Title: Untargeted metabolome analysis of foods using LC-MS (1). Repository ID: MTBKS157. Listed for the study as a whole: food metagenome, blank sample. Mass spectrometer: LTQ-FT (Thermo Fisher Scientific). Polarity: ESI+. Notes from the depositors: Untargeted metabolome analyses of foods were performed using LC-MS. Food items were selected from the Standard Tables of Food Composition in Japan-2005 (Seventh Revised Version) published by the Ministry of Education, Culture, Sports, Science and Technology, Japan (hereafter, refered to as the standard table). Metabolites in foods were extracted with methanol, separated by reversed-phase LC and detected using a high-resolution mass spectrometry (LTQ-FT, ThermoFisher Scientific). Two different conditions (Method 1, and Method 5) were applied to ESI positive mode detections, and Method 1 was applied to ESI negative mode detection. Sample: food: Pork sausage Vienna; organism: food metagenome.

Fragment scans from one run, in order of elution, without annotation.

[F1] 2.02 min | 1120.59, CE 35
542.710:100

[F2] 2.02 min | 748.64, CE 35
294.983:100 544.927:27

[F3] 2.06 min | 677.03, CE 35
666.450:100

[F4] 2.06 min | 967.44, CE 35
781.613:72 833.122:100

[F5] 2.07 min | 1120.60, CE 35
604.262:100

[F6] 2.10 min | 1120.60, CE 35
732.349:100

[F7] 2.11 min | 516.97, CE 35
148.145:100 305.928:92

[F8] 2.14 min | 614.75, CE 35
192.915:100 283.560:29

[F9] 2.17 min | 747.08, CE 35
384.353:100 392.357:73

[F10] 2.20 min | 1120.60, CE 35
420.516:41 754.214:41 788.430:100 967.230:44 1016.292:65

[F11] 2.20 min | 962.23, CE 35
446.619:100

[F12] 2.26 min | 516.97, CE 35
254.461:100

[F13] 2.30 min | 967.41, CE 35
424.722:100 557.776:86 805.605:63

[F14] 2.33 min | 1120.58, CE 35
752.059:100

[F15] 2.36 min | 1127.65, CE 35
355.950:57 978.806:100

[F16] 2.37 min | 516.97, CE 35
330.856:100

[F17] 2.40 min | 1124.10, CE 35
329.261:84 991.523:100

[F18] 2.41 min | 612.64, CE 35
340.046:100

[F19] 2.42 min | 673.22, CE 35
413.916:100

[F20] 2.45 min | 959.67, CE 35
380.541:100 769.947:73

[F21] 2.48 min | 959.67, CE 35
642.213:100

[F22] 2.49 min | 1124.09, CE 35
864.529:15 1088.081:100

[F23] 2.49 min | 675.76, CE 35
296.031:100

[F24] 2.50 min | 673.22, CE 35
191.026:100 302.847:56 656.016:64

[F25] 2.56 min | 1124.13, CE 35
566.495:100

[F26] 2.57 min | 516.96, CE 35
270.161:42 318.986:100 497.167:45

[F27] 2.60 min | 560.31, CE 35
164.300:100

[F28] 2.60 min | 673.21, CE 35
403.951:100 464.486:87 613.150:94

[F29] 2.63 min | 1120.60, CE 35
297.811:58 335.484:70 716.117:100

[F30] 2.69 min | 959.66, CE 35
262.796:97 440.973:96 842.637:52 946.464:100

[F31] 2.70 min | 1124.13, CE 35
423.069:100 443.270:73 862.608:61 960.668:44

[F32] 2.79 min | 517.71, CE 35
438.215:100

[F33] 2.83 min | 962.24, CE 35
374.047:100 405.641:31

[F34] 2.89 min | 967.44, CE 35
736.594:31 806.295:100

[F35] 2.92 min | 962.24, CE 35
272.636:100

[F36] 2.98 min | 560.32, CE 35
428.600:100

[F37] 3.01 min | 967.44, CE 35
405.473:56 458.094:100 497.505:66 599.476:20 891.961:79

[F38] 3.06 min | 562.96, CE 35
292.648:100

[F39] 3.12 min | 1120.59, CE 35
1047.834:100

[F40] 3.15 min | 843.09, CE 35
487.023:100

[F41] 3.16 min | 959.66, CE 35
255.441:39 860.132:100

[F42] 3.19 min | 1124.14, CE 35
440.172:100

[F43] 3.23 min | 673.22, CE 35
263.423:100

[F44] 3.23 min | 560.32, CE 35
355.888:100

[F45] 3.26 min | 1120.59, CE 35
621.861:47 910.369:100

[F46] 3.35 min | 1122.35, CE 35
729.231:100 969.512:61

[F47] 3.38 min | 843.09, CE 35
552.808:100

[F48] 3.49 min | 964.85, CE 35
263.374:73 333.858:100 579.652:63

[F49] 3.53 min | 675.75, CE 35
469.811:20 484.550:100

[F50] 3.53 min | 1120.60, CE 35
534.407:100

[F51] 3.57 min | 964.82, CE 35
355.185:66 919.857:100

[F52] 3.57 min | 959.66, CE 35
640.707:100 730.904:34

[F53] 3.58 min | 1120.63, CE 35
666.836:31 1043.287:100

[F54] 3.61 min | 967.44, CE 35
534.011:54 548.534:100

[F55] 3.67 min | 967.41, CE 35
648.244:100

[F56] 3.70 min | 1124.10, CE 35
1053.393:22 1090.168:100

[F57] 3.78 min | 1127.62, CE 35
926.495:71 1020.307:100 1109.081:14

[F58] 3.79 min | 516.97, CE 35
255.811:100 421.380:24

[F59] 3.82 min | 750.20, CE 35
339.365:100

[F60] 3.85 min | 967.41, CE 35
285.949:58 368.756:68 751.117:100

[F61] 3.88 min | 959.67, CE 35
738.089:100

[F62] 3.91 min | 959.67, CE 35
372.976:100 438.437:19 772.023:88 787.055:18 923.197:24

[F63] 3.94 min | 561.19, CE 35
228.118:100
